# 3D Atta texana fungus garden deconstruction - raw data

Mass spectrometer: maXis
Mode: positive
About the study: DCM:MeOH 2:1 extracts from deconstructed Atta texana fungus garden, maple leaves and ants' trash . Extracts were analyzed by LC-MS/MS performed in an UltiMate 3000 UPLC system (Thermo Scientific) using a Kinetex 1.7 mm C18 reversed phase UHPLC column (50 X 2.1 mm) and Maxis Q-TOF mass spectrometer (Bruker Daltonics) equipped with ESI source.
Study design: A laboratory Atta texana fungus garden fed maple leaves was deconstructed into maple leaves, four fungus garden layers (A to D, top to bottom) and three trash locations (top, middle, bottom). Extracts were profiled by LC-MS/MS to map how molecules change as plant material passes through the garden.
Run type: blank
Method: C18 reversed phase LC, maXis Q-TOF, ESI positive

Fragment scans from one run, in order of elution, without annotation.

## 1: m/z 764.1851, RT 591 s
Mass = 167.055,225.042,239.095,299.061,300.061,301.058,359.028,360.028,361.027,764.178
Abundance = 58,44,58,100,77,85,47,45,53,50

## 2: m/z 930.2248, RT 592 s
Mass = 299.062,355.070,356.071,357.068,359.030,361.026,371.100,373.098,431.087,930.224
Abundance = 15,29,25,28,15,11,11,12,12,100

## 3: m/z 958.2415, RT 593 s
Mass = 167.055,239.095,299.063,355.074,356.074,594.942,595.937,608.994,609.993,610.988
Abundance = 100,46,43,52,35,40,32,52,38,46

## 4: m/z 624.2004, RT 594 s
Mass = 349.961,393.971,413.981,455.987,476.002,477.990,540.006,541.007,558.013,622.030
Abundance = 3,4,4,6,4,6,19,5,5,100

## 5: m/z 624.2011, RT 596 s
Mass = 331.955,353.954,393.967,415.971,455.988,475.991,477.994,540.008,558.018,622.031
Abundance = 3,3,4,4,3,5,9,18,9,100

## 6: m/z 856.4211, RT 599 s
Mass = 372.883,373.881,374.883,390.896,396.917,398.920,414.930,416.930,438.965,456.978
Abundance = 100,28,26,71,80,19,97,21,47,77

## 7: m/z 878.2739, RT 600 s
Mass = 167.056,239.094,240.098,299.058,359.029,415.036,474.997,478.964,549.023,637.098
Abundance = 81,100,26,31,26,27,29,33,40,31

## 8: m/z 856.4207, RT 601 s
Mass = 167.055,168.058,239.091,372.879,390.889,392.893,396.917,414.931,456.974,479.975
Abundance = 90,61,57,90,100,43,80,76,47,45

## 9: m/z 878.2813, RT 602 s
Mass = 167.055,225.045,239.094,344.973,355.072,359.027,460.948,478.963,549.015,637.091
Abundance = 93,22,100,18,18,18,20,32,21,18

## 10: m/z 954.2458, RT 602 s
Mass = 167.053,239.095,299.062,300.064,359.025,594.939,608.996,683.007,684.009,771.071
Abundance = 53,100,35,20,26,29,23,45,31,28

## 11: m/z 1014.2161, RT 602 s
Mass = 668.957,669.954,742.971,773.032,774.012,775.027,789.057,790.057,791.057,792.052
Abundance = 74,48,41,43,40,32,100,57,76,31

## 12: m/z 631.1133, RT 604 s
Mass = 136.043,254.177,288.167,321.184,631.109
Abundance = 5,5,5,5,100

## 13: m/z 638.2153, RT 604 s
Mass = 167.055,239.095,285.010,303.025,310.311,311.314,344.973,355.068,356.071,418.991
Abundance = 26,44,49,27,23,27,26,100,36,23

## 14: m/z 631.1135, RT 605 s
Mass = 189.165,217.972,499.347,575.286,631.111
Abundance = 4,4,4,4,100

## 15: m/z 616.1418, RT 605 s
Mass = 167.055,239.095,240.095,241.093,287.008,301.059,356.071,357.068,358.068,616.140
Abundance = 33,45,35,41,49,52,45,80,69,100

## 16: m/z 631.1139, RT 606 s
Mass = 306.140,612.608,631.114
Abundance = 5,5,100

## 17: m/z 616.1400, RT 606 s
Mass = 167.055,239.095,240.095,241.092,287.008,301.060,356.070,357.068,358.067,616.140
Abundance = 43,50,40,56,51,53,48,92,75,100

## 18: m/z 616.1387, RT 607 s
Mass = 167.055,239.094,241.092,287.007,301.059,356.069,357.068,358.068,359.065,616.141
Abundance = 48,58,61,65,53,52,97,81,46,100

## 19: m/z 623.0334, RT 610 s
Mass = 237.081,331.951,393.969,455.988,475.993,477.987,540.007,558.026,559.014,623.033
Abundance = 63,15,17,29,24,65,96,29,16,100

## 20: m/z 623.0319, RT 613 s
Mass = 393.973,413.977,415.974,455.989,475.997,477.991,540.006,558.016,621.500,623.036
Abundance = 23,26,16,26,30,44,100,27,15,88

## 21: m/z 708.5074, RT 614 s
Mass = 439.201,495.266,496.269,551.328,552.333,553.334,607.392,608.392,663.453,664.455
Abundance = 18,80,26,100,32,9,73,32,51,24

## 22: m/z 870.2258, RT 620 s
Mass = 237.078,238.080,239.079,299.062,300.060,355.070,356.073,357.068,359.030,870.225
Abundance = 100,52,47,49,42,80,45,82,49,94

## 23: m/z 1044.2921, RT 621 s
Mass = 167.054,239.094,240.097,299.059,534.965,594.937,595.940,668.955,685.017,772.073
Abundance = 66,100,26,19,22,19,19,20,15,16

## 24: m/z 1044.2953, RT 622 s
Mass = 167.055,221.083,239.094,240.096,299.061,475.002,594.936,595.935,668.959,683.005
Abundance = 87,19,100,32,35,23,25,20,26,22

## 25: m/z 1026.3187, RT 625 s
Mass = 239.093,299.063,355.069,429.089,467.098,507.097,541.122,542.121,543.123,615.140
Abundance = 17,22,53,19,31,20,100,51,31,24

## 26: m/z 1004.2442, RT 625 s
Mass = 299.063,355.070,356.070,357.068,359.028,371.101,372.102,373.098,431.087,1004.247
Abundance = 36,77,52,58,40,37,27,31,31,100

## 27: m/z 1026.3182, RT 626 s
Mass = 299.062,355.069,359.028,371.099,467.102,507.096,541.121,542.125,543.117,615.139
Abundance = 23,36,17,19,35,23,100,43,39,22

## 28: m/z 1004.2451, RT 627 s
Mass = 299.062,355.069,356.070,357.068,359.028,371.101,372.102,373.096,429.087,1004.243
Abundance = 36,74,54,53,33,33,28,33,25,100

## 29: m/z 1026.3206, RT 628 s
Mass = 355.070,433.071,467.101,468.099,541.118,542.119,543.116,581.115,615.136,1023.207
Abundance = 26,19,25,17,100,42,38,16,23,15

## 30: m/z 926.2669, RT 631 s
Mass = 167.055,225.040,239.095,240.095,241.091,299.060,355.071,359.027,415.035,489.056
Abundance = 44,19,100,30,16,28,18,22,22,25
